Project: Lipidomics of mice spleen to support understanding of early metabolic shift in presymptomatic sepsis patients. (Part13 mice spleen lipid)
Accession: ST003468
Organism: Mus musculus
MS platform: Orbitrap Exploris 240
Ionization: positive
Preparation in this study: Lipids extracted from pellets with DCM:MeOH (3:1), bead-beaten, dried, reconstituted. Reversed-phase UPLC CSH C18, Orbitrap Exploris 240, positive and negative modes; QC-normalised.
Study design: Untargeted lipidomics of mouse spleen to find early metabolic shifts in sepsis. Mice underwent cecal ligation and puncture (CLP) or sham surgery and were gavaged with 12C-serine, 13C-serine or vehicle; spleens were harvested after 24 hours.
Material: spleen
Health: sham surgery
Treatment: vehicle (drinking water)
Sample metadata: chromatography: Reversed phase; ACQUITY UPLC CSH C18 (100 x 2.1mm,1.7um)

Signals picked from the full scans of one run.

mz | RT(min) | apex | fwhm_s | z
1417.388 | 14.44 | 3.1e5 | 3 | -
1354.255 | 14.44 | 2.7e5 | 16 | 1
1333.224 | 14.44 | 2.6e5 | 18 | -
285.009 | 14.44 | 2.6e5 | 3 | -
752.559 | 14.44 | 2.3e5 | 5 | -
354.285 | 14.44 | 2.1e5 | 9 | -
332.331 | 14.44 | 2.0e5 | 22 | -
704.212 | 14.44 | 1.9e5 | 5 | -
759.226 | 14.44 | 1.9e5 | 14 | 3
864.525 | 14.44 | 1.8e5 | 12 | -
1369.165 | 14.45 | 1.8e6 | 3 | 1
1368.164 | 14.45 | 1.2e6 | 3 | -
1389.307 | 14.45 | 1.2e6 | 4 | 1
1368.603 | 14.45 | 1.0e6 | 3 | -
1371.557 | 14.45 | 7.1e5 | 3 | -
1355.361 | 14.45 | 6.9e5 | 3 | -
1126.391 | 14.45 | 5.7e5 | 3 | 1
1369.102 | 14.45 | 5.6e5 | 3 | 2
1369.667 | 14.45 | 5.5e5 | 3 | -
359.028 | 14.45 | 5.2e5 | 3 | -
299.062 | 14.45 | 5.2e5 | 4 | -
1333.344 | 14.45 | 5.2e5 | 3 | 1
1371.098 | 14.45 | 4.9e5 | 3 | 2
355.070 | 14.45 | 4.8e5 | 3 | -
1373.599 | 14.45 | 4.7e5 | 3 | -
1353.357 | 14.45 | 4.7e5 | 3 | 1
203.081 | 14.45 | 3.8e5 | 5 | -
1112.340 | 14.45 | 3.5e5 | 3 | 1
819.263 | 14.45 | 3.2e5 | 3 | 1
268.978 | 14.45 | 3.1e5 | 3 | -
1100.360 | 14.45 | 3.1e5 | 3 | -
1385.392 | 14.45 | 2.9e5 | 3 | -
295.957 | 14.45 | 2.9e5 | 54 | -
225.043 | 14.45 | 2.8e5 | 3 | -
558.422 | 14.45 | 2.8e5 | 7 | -
781.581 | 14.45 | 2.7e5 | 7 | -
681.484 | 14.45 | 2.7e5 | 15 | -
1438.456 | 14.45 | 2.6e5 | 3 | 1
1308.399 | 14.45 | 2.5e5 | 7 | 1
342.602 | 14.45 | 2.5e5 | 3 | -
1084.305 | 14.45 | 2.4e5 | 4 | 1
342.103 | 14.45 | 2.4e5 | 3 | -
928.759 | 14.45 | 2.4e5 | 5 | -
342.353 | 14.45 | 2.3e5 | 3 | -
674.645 | 14.45 | 2.1e5 | 3 | -
897.666 | 14.45 | 1.9e5 | 9 | -
342.339 | 14.45 | 1.9e5 | 3 | -
350.892 | 14.45 | 1.9e5 | 14 | -
950.285 | 14.45 | 1.8e5 | 3 | -
1395.396 | 14.46 | 7.6e5 | 4 | -
1477.243 | 14.46 | 6.2e5 | 18 | 1
1473.339 | 14.46 | 4.7e5 | 22 | -
818.264 | 14.46 | 3.7e5 | 4 | -
566.570 | 14.46 | 2.7e5 | 17 | -
868.641 | 14.46 | 2.5e5 | 5 | -
424.363 | 14.46 | 2.4e5 | 18 | -
1468.450 | 14.46 | 2.2e5 | 3 | 1
327.201 | 14.46 | 2.0e5 | 10 | -
951.288 | 14.46 | 1.9e5 | 4 | -
1476.241 | 14.47 | 3.7e5 | 25 | -
1101.215 | 14.47 | 3.0e5 | 7 | 1
1100.213 | 14.47 | 2.7e5 | 8 | -
543.340 | 14.47 | 1.8e5 | 16 | -
829.716 | 14.48 | 3.6e5 | 6 | -
470.369 | 14.48 | 2.1e5 | 22 | -
569.434 | 14.50 | 2.4e5 | 17 | -
1040.245 | 14.52 | 4.1e5 | 4 | 1
1236.363 | 14.54 | 3.5e5 | 3 | -
592.676 | 14.55 | 2.1e6 | 4 | 1
677.512 | 14.55 | 1.0e6 | 5 | 1
661.538 | 14.56 | 1.8e6 | 4 | 1
712.645 | 14.56 | 1.8e6 | 4 | 1
698.630 | 14.56 | 1.0e6 | 4 | 1
962.322 | 14.56 | 5.9e5 | 4 | 1
650.645 | 14.57 | 1.9e6 | 4 | 1
1322.323 | 14.57 | 1.9e6 | 18 | -
672.627 | 14.57 | 8.7e5 | 4 | 1
1360.311 | 14.57 | 4.3e5 | 24 | -
723.733 | 14.57 | 2.7e5 | 5 | 1
1368.275 | 14.57 | 2.0e5 | 3 | 1
703.528 | 14.58 | 2.3e6 | 4 | 1
724.645 | 14.58 | 2.0e6 | 4 | 1
844.277 | 14.58 | 3.7e5 | 4 | -
1273.259 | 14.58 | 3.4e5 | 14 | -
845.278 | 14.58 | 3.3e5 | 5 | 1
624.629 | 14.58 | 3.2e5 | 4 | 1
890.319 | 14.59 | 2.2e6 | 3 | 1
710.628 | 14.59 | 1.7e6 | 4 | 1
1216.401 | 14.59 | 1.3e6 | 3 | 1
1230.405 | 14.59 | 1.2e6 | 4 | 1
1356.317 | 14.59 | 6.7e5 | 16 | -
1229.400 | 14.59 | 6.6e5 | 4 | -
203.086 | 14.59 | 3.7e5 | 5 | -
1189.550 | 14.59 | 3.5e5 | 3 | 1
1295.285 | 14.59 | 3.2e5 | 12 | 1
359.029 | 14.59 | 2.5e5 | 4 | -
839.623 | 14.59 | 2.3e5 | 4 | 2
564.359 | 14.59 | 1.8e5 | 18 | -
713.569 | 14.60 | 1.8e6 | 5 | 1
764.676 | 14.60 | 1.5e6 | 5 | 1
